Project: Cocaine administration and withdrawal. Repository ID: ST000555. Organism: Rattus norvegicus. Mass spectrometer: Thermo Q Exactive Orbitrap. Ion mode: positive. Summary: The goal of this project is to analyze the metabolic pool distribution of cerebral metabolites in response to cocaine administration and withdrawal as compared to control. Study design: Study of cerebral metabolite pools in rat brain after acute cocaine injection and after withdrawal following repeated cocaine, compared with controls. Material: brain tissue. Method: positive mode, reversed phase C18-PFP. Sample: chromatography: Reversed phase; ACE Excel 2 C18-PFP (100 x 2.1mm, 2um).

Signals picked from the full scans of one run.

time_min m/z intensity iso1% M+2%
3.61 807.1 2.4e5 - -
3.62 379.3 3.2e5 6 5
3.63 853.1 2.1e5 - -
3.64 828.8 2.3e5 - -
3.68 401.3 3.5e5 35 -
3.73 280.3 2.1e5 31 14
3.74 150.2 6.4e6 - -
3.74 151.2 1.4e6 14 -
3.74 299.0 6.2e5 - -
3.74 167.1 4.2e5 - -
3.74 182.0 3.6e5 - -
3.74 423.4 2.8e5 12 11
3.74 300.0 2.7e5 - -
3.75 149.2 3.4e5 - -
3.75 166.4 1.8e5 - -
3.76 378.1 1.8e5 35 16
3.77 916.6 7.3e5 - -
3.77 180.1 6.4e5 - -
3.77 163.1 2.1e5 - -
3.77 917.0 4.1e5 - -
3.79 445.4 4.5e5 20 -
3.81 849.2 6.6e5 - -
3.81 883.6 4.0e5 - -
3.81 848.7 6.2e5 - -
3.81 883.4 2.6e5 60 20
3.83 243.2 4.2e5 19 -
3.83 171.2 1.7e6 12 -
3.85 467.4 2.6e5 19 -
3.89 489.4 3.8e5 12 9
3.90 319.0 8.3e5 - -
3.90 602.9 6.4e5 - -
3.90 604.0 6.2e5 42 16
3.90 301.2 5.3e5 - -
3.90 320.0 3.9e5 32 7
3.90 302.2 3.8e5 34 9
3.90 300.4 2.1e5 - -
3.91 196.0 2.6e5 - -
3.93 511.4 3.0e5 - -
3.95 972.8 2.0e5 29 -
3.97 533.4 2.1e5 - -
3.98 887.3 1.7e5 31 -
3.99 220.0 2.0e5 - -
4.01 556.1 1.8e5 12 -
4.02 555.4 2.4e5 - -
4.04 366.3 1.6e6 22 4
4.05 577.5 2.5e5 - -
4.05 768.4 2.2e5 - -
4.05 773.9 2.1e5 22 -
4.07 957.2 1.7e5 - -
4.08 599.5 2.5e5 - -
4.11 621.5 2.0e5 20 -
4.13 139.2 1.9e6 10 -
4.13 212.0 5.4e5 - -
4.13 195.2 2.6e5 - -
4.13 213.0 1.6e5 22 -
4.14 846.4 6.8e5 - -
4.14 841.0 5.5e5 15 -
4.14 848.6 1.7e5 34 28
4.15 914.4 2.7e5 - -
4.15 916.6 1.9e5 29 -
4.15 927.3 1.8e5 - -
4.16 908.8 1.6e6 - -
4.16 981.9 2.3e5 28 19
4.16 975.5 1.8e5 92 21
4.17 975.9 2.9e5 - -
4.17 873.7 2.5e5 45 -
4.17 981.2 1.9e5 - -
4.17 879.8 2.6e5 - -
4.17 878.8 1.7e5 - -
4.20 464.5 2.3e5 - -
4.22 810.7 1.9e5 - -
4.22 806.3 8.3e5 8 -
4.22 811.5 6.5e5 - -
4.22 813.3 2.0e5 69 13
4.22 479.1 1.7e5 35 13
4.22 872.0 1.7e5 41 -
4.22 933.2 1.7e5 - -
4.24 870.1 4.5e5 39 -
4.25 932.8 1.4e6 8 -
4.25 864.8 3.8e5 - -
4.25 938.2 2.6e5 42 -
4.25 932.0 2.5e5 - -
4.25 940.2 2.2e5 40 -
4.25 493.8 2.8e5 11 -
4.26 999.5 2.9e5 - -
4.28 508.6 3.0e5 - -
4.30 523.2 2.7e5 - -
4.32 538.0 3.3e5 - -
4.33 537.9 2.5e5 - -
4.33 161.0 1.8e5 - -
4.34 552.5 2.7e5 15 6
4.36 567.3 3.2e5 16 10
4.38 581.9 2.4e5 - -
4.40 596.7 2.3e5 - -
4.41 982.4 1.9e5 - -
4.41 611.3 1.7e5 - -
4.41 977.0 1.6e5 20 -
4.42 920.2 2.5e5 48 -
4.42 988.0 1.8e5 - -
4.43 474.0 1.7e5 - -
